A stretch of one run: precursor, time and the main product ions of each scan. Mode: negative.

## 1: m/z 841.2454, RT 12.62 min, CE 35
strong (>30%): 337.115 499.061 544.909 601.499 751.281 778.088 823.193
medium (5-30%): 326.215 409.026 410.280 498.064 502.798 506.125 519.985 606.296 693.751 703.058 721.272 725.371 743.709 749.756 796.627 805.393

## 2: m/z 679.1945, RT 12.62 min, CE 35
strong (>30%): 336.939
medium (5-30%): 300.953 319.022 521.070 541.033 543.344 547.888 581.130 641.200 642.543 643.166 661.015
weak (<5%): 412.145 458.012 605.123 634.683

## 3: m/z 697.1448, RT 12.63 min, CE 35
strong (>30%): 337.179
weak (<5%): 277.114

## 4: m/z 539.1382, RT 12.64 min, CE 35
strong (>30%): 425.017 503.214
medium (5-30%): 161.016 178.924 280.924 341.029 383.298 442.937

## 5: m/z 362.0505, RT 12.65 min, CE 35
strong (>30%): 210.990

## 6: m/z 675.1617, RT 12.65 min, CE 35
strong (>30%): 337.178 539.227 639.068
medium (5-30%): 332.943 519.000 541.303 544.466 576.891 577.507 637.025
weak (<5%): 384.252 407.886 590.113 601.220 629.062 657.073

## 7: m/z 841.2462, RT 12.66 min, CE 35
strong (>30%): 336.980 463.159 499.122 581.399 587.802 662.200 716.155 723.127 743.105 765.704 797.267 822.930
medium (5-30%): 318.869 395.201 498.081 556.887 572.962 665.407 703.304 705.521 769.201 778.068 795.342 797.996 802.610 805.007

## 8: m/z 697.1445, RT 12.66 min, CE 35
strong (>30%): 337.127
medium (5-30%): 277.148

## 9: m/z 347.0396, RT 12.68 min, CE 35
strong (>30%): 211.010

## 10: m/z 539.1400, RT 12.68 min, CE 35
strong (>30%): 425.049 503.278
medium (5-30%): 161.004 178.932 221.094 280.862 340.972 383.239 443.048

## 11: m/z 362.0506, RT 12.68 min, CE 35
strong (>30%): 210.977

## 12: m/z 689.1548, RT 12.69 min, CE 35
strong (>30%): 347.093
medium (5-30%): 346.312

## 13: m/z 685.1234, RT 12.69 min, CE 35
strong (>30%): 337.086
medium (5-30%): 347.107

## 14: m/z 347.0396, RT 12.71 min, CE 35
strong (>30%): 211.049
weak (<5%): 150.935

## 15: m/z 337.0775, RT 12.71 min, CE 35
strong (>30%): 277.086

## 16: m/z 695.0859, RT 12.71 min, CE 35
strong (>30%): 347.068 427.015

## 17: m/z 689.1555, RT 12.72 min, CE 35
strong (>30%): 347.060

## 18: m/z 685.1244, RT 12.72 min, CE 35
strong (>30%): 337.111
medium (5-30%): 347.123
weak (<5%): 277.166

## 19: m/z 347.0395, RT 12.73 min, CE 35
strong (>30%): 211.045
medium (5-30%): 151.005
weak (<5%): 192.999

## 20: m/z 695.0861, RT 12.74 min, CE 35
strong (>30%): 347.069 427.074

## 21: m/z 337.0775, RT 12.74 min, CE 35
strong (>30%): 277.065

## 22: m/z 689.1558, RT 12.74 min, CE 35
strong (>30%): 347.064

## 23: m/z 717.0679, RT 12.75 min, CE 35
strong (>30%): 449.031
medium (5-30%): 347.092

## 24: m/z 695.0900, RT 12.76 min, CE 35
strong (>30%): 347.035 427.056

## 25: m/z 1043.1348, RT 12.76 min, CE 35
strong (>30%): 694.981
medium (5-30%): 346.977 427.290

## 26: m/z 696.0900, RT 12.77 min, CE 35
strong (>30%): 347.076 427.060
medium (5-30%): 348.106

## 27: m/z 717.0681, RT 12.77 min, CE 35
strong (>30%): 449.055
medium (5-30%): 347.154
weak (<5%): 430.982

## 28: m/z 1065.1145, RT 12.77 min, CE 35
strong (>30%): 449.061 717.110
medium (5-30%): 347.068 427.176 529.022 695.136 797.097

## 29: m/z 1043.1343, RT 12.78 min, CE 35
strong (>30%): 695.039
medium (5-30%): 347.050 427.126

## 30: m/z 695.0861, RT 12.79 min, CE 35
strong (>30%): 347.104 427.053
weak (<5%): 348.193

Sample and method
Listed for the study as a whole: food metagenome, blank sample
Mass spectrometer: LTQ-FT (Thermo Fisher Scientific)
Sample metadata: food: Pork sausage Vienna; organism: food metagenome
Title: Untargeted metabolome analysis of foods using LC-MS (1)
